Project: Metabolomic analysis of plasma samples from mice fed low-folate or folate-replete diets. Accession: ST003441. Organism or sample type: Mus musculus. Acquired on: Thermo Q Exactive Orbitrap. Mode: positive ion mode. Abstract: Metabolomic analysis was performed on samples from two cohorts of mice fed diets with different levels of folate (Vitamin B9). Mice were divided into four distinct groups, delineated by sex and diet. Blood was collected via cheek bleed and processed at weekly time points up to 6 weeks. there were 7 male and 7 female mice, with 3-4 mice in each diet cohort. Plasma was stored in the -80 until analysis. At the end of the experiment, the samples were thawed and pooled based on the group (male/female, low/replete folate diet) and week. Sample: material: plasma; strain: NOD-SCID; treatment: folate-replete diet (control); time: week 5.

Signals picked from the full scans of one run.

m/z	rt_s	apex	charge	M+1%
269.099	115	8.7e5	-	-
237.148	115	8.1e5	-	-
496.340	116	3.2e8	1	27
520.340	116	1.8e8	1	28
135.102	116	2.1e7	-	-
125.000	116	3.7e6	-	-
510.355	116	3.3e6	-	-
495.328	116	2.9e6	-	-
499.348	116	2.3e6	-	-
296.131	116	8.7e5	-	-
400.342	116	8.0e5	-	-
482.360	117	1.5e6	-	-
251.185	117	1.2e6	-	-
478.330	117	9.6e5	1	40
480.308	117	7.7e5	-	-
468.308	118	1.5e6	-	-
991.671	118	1.4e6	1	55
254.211	118	8.4e5	-	-
498.346	119	1.5e7	-	-
494.324	119	1.0e7	-	-
149.023	119	2.8e6	-	-
508.339	119	1.2e6	-	-
512.335	119	9.0e5	-	-
73.065	120	7.6e6	-	-
518.323	120	4.4e6	-	-
482.324	120	2.3e6	-	-
135.102	121	2.4e7	-	-
131.107	121	1.7e6	-	-
233.102	121	9.9e5	-	-
149.117	123	9.4e6	1	8
432.280	123	1.0e6	-	-
496.370	123	8.3e5	-	-
89.060	124	7.6e6	-	-
179.128	124	8.4e5	-	-
226.180	125	3.6e7	1	14
244.191	125	1.2e7	1	15
180.175	125	2.3e6	1	13
198.185	125	2.1e6	-	-
388.254	125	1.5e6	-	-
193.143	125	1.0e6	-	-
208.170	125	9.2e5	-	-
181.159	125	7.8e5	-	-
163.148	125	7.7e5	-	-
135.102	126	2.6e8	1	7
211.144	126	1.1e6	-	-
89.060	127	3.7e7	1	4
73.065	127	2.5e7	1	5
117.091	127	1.7e7	1	7
114.091	127	1.7e7	1	5
152.128	127	7.3e6	1	6
344.228	127	2.4e6	-	-
91.075	127	1.1e6	-	-
130.086	128	9.1e6	1	6
312.218	128	1.9e6	-	-
87.399	128	1.7e6	-	-
135.097	128	1.6e6	-	-
135.107	128	1.3e6	-	-
135.108	128	7.5e5	-	-
283.175	130	3.1e6	1	12
300.201	130	2.5e6	-	-
346.222	130	1.5e6	1	16
212.164	131	3.4e6	1	16
380.255	131	1.2e6	-	-
230.175	131	1.0e6	-	-
302.196	132	9.1e7	1	15
239.149	132	1.6e7	1	8
248.222	132	5.4e6	1	16
222.058	132	2.4e6	-	-
188.074	132	2.4e6	-	-
256.175	132	1.8e6	-	-
198.149	132	1.6e6	-	-
226.144	132	8.3e5	-	-
166.098	132	7.7e5	-	-
827.748	133	2.5e7	3	129
218.102	133	1.0e7	1	8
833.423	133	8.6e6	3	145
130.050	133	4.1e6	1	7
172.060	133	1.8e6	-	-
92.008	133	1.4e6	-	-
91.971	133	1.1e6	-	-
92.045	133	9.9e5	-	-
176.092	133	7.8e5	-	-
402.212	133	7.8e5	-	-
133.086	133	7.4e5	-	-
195.123	137	7.0e6	1	9
835.073	137	1.8e6	3	129
124.087	138	3.0e6	-	-
247.166	139	2.9e6	1	13
87.399	142	9.8e5	-	-
246.206	144	2.8e6	1	15
95.060	146	9.2e5	-	-
73.065	148	3.0e6	-	-
181.026	148	2.1e6	1	7
169.097	152	1.2e6	1	11
73.065	155	3.0e6	-	-
146.980	155	1.3e6	-	-
194.081	157	2.7e6	-	-
151.097	158	3.7e6	1	8
135.102	159	3.2e7	-	-
73.065	161	3.2e6	-	-
125.071	161	2.9e6	1	8
162.076	166	8.8e5	-	-
204.087	169	1.9e6	1	9
118.086	169	9.7e5	-	-
158.045	170	7.4e5	-	-
202.180	171	4.3e7	1	13
73.065	171	3.0e6	-	-
124.087	178	2.6e6	-	-
123.055	181	8.3e6	1	7
118.086	184	9.8e5	1	8
190.050	184	7.5e5	-	-
247.108	188	1.4e6	1	14
153.066	189	1.4e6	1	7
246.170	190	1.9e6	-	-
146.980	190	1.8e6	1	6
239.175	190	1.1e6	1	14
170.118	191	9.3e5	-	-
144.982	192	4.1e6	-	-
124.087	195	2.7e6	-	-
146.980	195	1.8e6	-	-
130.086	196	4.4e6	1	7
73.065	197	3.1e6	-	-
148.097	197	1.8e6	1	7
73.065	206	3.1e6	-	-
134.081	209	6.4e6	1	6
116.071	212	2.6e6	-	-
106.086	212	2.2e6	1	4
88.076	213	9.5e5	-	-
124.087	218	3.0e6	-	-
232.154	220	8.6e6	1	13
124.087	231	2.6e6	-	-
168.066	231	7.9e5	-	-
85.076	232	2.4e6	-	-
112.087	232	1.1e6	-	-
73.065	233	3.0e6	-	-
134.060	239	1.8e6	1	8
134.060	243	1.8e6	1	7
95.060	243	7.9e5	-	-
144.982	246	3.6e6	-	-
114.055	248	9.7e5	-	-
73.065	252	2.8e6	-	-
114.055	257	2.6e6	1	7
124.087	258	2.7e6	-	-
139.050	260	1.0e6	1	9
84.044	266	1.3e6	-	-
130.086	268	4.1e6	-	-
177.095	268	3.8e6	-	-
84.044	270	1.5e6	-	-
73.065	274	3.1e6	-	-
117.091	274	2.0e6	-	-
130.086	275	6.0e6	1	6
220.118	275	2.5e6	1	10
152.128	275	8.9e5	1	8
176.092	276	7.5e7	1	8
130.050	276	1.3e7	1	6
84.044	276	2.3e6	1	4
124.087	277	3.4e6	-	-
258.170	279	4.1e6	1	14
219.142	279	8.2e5	-	-
114.066	280	2.4e7	1	5
159.065	280	1.4e6	1	9
120.081	280	7.5e5	-	-
117.085	281	2.8e7	1	4
73.065	281	3.0e6	-	-
218.139	282	7.8e6	-	-
146.980	285	1.7e6	-	-
129.105	287	4.0e6	-	-
226.082	287	1.1e6	-	-
162.076	288	2.1e6	-	-
121.084	292	2.0e6	-	-
383.217	298	7.9e5	-	-
166.086	299	5.3e7	1	10
131.049	299	9.0e5	1	9
149.060	299	8.0e5	-	-
120.081	300	4.8e7	1	8
214.091	300	3.0e6	1	8
229.155	300	8.3e5	1	14
129.105	301	2.6e7	-	-
73.065	301	3.2e6	-	-
118.065	301	9.3e5	1	13
111.081	301	8.5e5	-	-
882.774	301	8.2e5	3	130
103.054	301	8.2e5	1	13
176.114	303	2.6e7	-	-
128.101	303	1.8e6	-	-
175.110	304	2.0e6	-	-
212.095	306	6.6e7	1	7
135.102	306	2.8e7	-	-
121.084	306	3.4e6	-	-
73.065	306	3.1e6	-	-
834.760	306	8.1e5	-	-
125.071	311	2.7e6	-	-
120.102	311	1.2e6	-	-
149.023	313	1.8e6	-	-
135.102	318	2.6e7	-	-
73.065	318	2.8e6	-	-
835.409	318	2.2e6	-	-
834.426	319	2.0e6	-	-
146.980	322	1.9e6	-	-
835.074	322	1.8e6	1	54
835.744	322	1.8e6	-	-
112.051	323	3.2e6	1	5
132.102	325	2.7e6	-	-
95.060	326	9.4e5	1	6
86.096	328	3.4e6	-	-
124.087	328	3.4e6	-	-
86.096	335	1.3e7	-	-
92.110	338	2.8e6	-	-
87.100	339	9.6e5	-	-
132.102	342	4.3e7	1	0
86.096	343	2.0e7	-	-
133.105	343	3.1e6	1	7
76.076	343	1.4e6	-	-
92.110	344	3.5e6	-	-
73.065	344	2.8e6	-	-
871.445	345	1.4e6	3	160
872.448	346	9.2e5	-	-
76.076	352	3.6e6	-	-
73.065	352	2.8e6	-	-
835.074	352	1.6e6	3	135
144.982	356	4.5e6	-	-
130.050	356	2.1e6	-	-
204.123	357	1.0e8	1	10
202.119	357	1.2e6	-	-
836.076	357	1.0e6	-	-
829.084	359	2.3e6	-	-
116.071	359	1.1e6	-	-
829.419	359	9.8e5	-	-
85.028	359	8.4e5	-	-
162.076	360	1.3e7	1	7
125.071	360	2.7e6	-	-
124.087	360	2.6e6	-	-
89.060	362	3.8e6	-	-
145.050	362	1.3e6	-	-
204.115	362	8.3e5	-	-
132.102	364	3.4e7	-	-
86.096	365	2.3e7	1	6
124.087	366	2.8e6	-	-
146.980	366	2.0e6	-	-
86.096	367	2.1e7	1	6
73.065	367	2.9e6	-	-
872.114	367	1.6e6	-	-
139.119	369	1.1e7	-	-
92.110	369	5.9e6	-	-
89.060	369	3.2e6	-	-
101.060	369	1.1e6	-	-
291.070	370	5.5e6	-	-
307.044	370	2.3e6	-	-
428.204	370	1.0e6	1	19
118.083	370	8.6e5	-	-
199.181	370	7.4e5	-	-
137.046	371	3.2e7	-	-
118.086	372	1.4e8	1	0
269.088	372	4.2e6	1	12
119.090	373	7.7e6	1	3
73.065	373	2.9e6	-	-
146.980	375	2.0e6	-	-
198.087	375	1.9e6	1	10
185.165	375	1.3e6	1	13
141.066	377	2.4e6	-	-
248.149	378	1.8e6	-	-
473.178	378	1.2e6	1	24
135.028	379	8.8e5	-	-
150.058	382	4.5e7	1	0
104.053	382	6.8e6	1	5
151.062	382	2.5e6	1	7
102.055	382	1.2e6	-	-
158.068	382	9.2e5	-	-
239.139	382	8.4e5	-	-
133.032	383	2.1e7	1	6
156.072	383	1.7e7	-	-
141.066	383	3.9e6	1	7
109.063	383	2.2e6	-	-
155.069	383	7.7e5	-	-
188.071	384	1.1e8	1	13
205.097	384	5.2e7	1	12
138.049	384	8.0e6	-	-
146.060	384	5.9e6	1	9
227.079	384	4.6e6	1	13
159.092	384	3.0e6	1	10
164.092	384	2.5e6	1	8
409.187	384	1.1e6	1	23
86.096	385	4.3e6	-	-
144.081	385	3.2e6	1	10
118.065	385	2.5e6	1	9
124.087	385	2.4e6	-	-
123.055	385	2.1e6	1	8
132.081	385	2.0e6	1	11
170.060	385	1.3e6	-	-
243.053	386	1.0e6	-	-
125.071	388	2.2e6	-	-
117.091	388	1.9e6	-	-
249.061	389	1.1e6	1	15
124.087	391	2.5e6	-	-
95.060	392	1.1e6	-	-
144.982	393	5.1e6	-	-
73.065	393	2.8e6	-	-
231.170	395	8.0e5	-	-
125.071	396	2.2e6	-	-
235.913	397	8.2e5	-	-
112.051	402	2.9e6	1	6
146.980	402	2.0e6	-	-
244.093	402	1.4e6	1	11
73.065	403	2.6e6	-	-
233.915	403	8.9e5	-	-
171.113	405	3.9e6	-	-
125.071	405	2.1e6	-	-
305.134	408	1.3e6	-	-
139.050	411	5.3e7	1	7
125.071	411	2.0e6	-	-
104.071	411	2.0e6	-	-
121.040	412	1.8e6	-	-
144.982	415	4.6e6	-	-
267.059	416	1.0e6	1	10
187.058	417	8.3e5	-	-
146.980	420	1.9e6	-	-
870.560	420	1.3e6	-	-
148.097	420	1.3e6	1	9
871.132	420	1.2e6	-	-
104.071	421	5.8e6	1	5
157.061	421	3.0e6	1	9
130.086	423	6.4e6	1	7
870.417	426	9.4e5	-	-
295.129	426	8.8e5	-	-
769.158	427	9.8e5	-	-
768.907	427	9.5e5	-	-
72.081	428	1.6e7	-	-
240.109	428	7.4e5	-	-
124.087	429	3.5e6	1	9
261.144	429	2.6e6	1	13
73.065	429	2.5e6	-	-
72.081	431	1.9e7	1	5
170.093	431	1.4e7	1	7
927.240	431	7.8e5	-	-
118.086	433	6.4e7	1	0
124.100	433	5.7e6	-	-
119.090	433	3.5e6	1	8
77.091	433	2.9e6	-	-
73.065	433	2.6e6	-	-
870.846	435	1.6e6	-	-
870.703	435	1.5e6	-	-
870.989	435	1.1e6	-	-
284.099	440	1.1e6	1	11
306.081	440	8.2e5	-	-
764.369	441	1.4e6	-	-
152.057	442	1.9e6	1	8
115.112	442	1.1e6	-	-
135.102	443	2.7e7	-	-
73.065	443	3.3e6	-	-
117.091	443	2.1e6	-	-
893.433	443	1.6e6	-	-
873.707	443	1.4e6	-	-
893.576	443	9.8e5	-	-
893.003	445	2.8e6	1	9
893.290	445	2.3e6	-	-
911.184	445	7.6e5	-	-
116.066	446	1.2e6	-	-
116.074	446	9.8e5	-	-
910.934	446	9.2e5	-	-
873.422	447	4.1e6	-	-
327.158	447	9.4e5	1	19
873.279	448	4.6e6	-	-
893.147	448	2.6e6	-	-
872.849	448	2.5e6	-	-
121.081	448	1.4e6	-	-
970.587	448	1.1e6	-	-
910.683	448	1.0e6	1	31
872.706	448	8.7e5	-	-
116.071	449	1.8e8	1	6
122.084	449	3.5e7	-	-
70.065	449	5.3e6	1	7
872.992	449	4.2e6	-	-
75.076	449	2.8e6	-	-
764.494	449	1.0e6	-	-
763.868	449	7.7e5	-	-
116.066	452	1.2e6	-	-
116.067	452	1.1e6	-	-
873.135	453	4.4e6	-	-
873.565	453	2.5e6	-	-
873.852	453	9.4e5	-	-
119.049	454	9.9e5	-	-
189.123	456	2.0e6	1	10
158.154	458	3.2e6	1	10
892.860	458	2.2e6	-	-
971.031	458	7.3e5	-	-
764.119	459	1.4e6	-	-
783.507	459	1.1e6	-	-
892.717	460	1.3e6	1	46
215.175	460	9.1e5	-	-
763.994	461	1.3e6	-	-
764.244	461	1.2e6	-	-
191.105	461	8.6e5	-	-
970.809	461	8.6e5	-	-
182.081	462	3.8e7	1	10
136.076	462	1.8e7	1	8
165.055	462	1.5e7	1	10
192.108	462	1.3e7	-	-
145.100	462	4.9e6	-	-
147.044	462	3.5e6	1	9
119.049	462	3.3e6	1	9
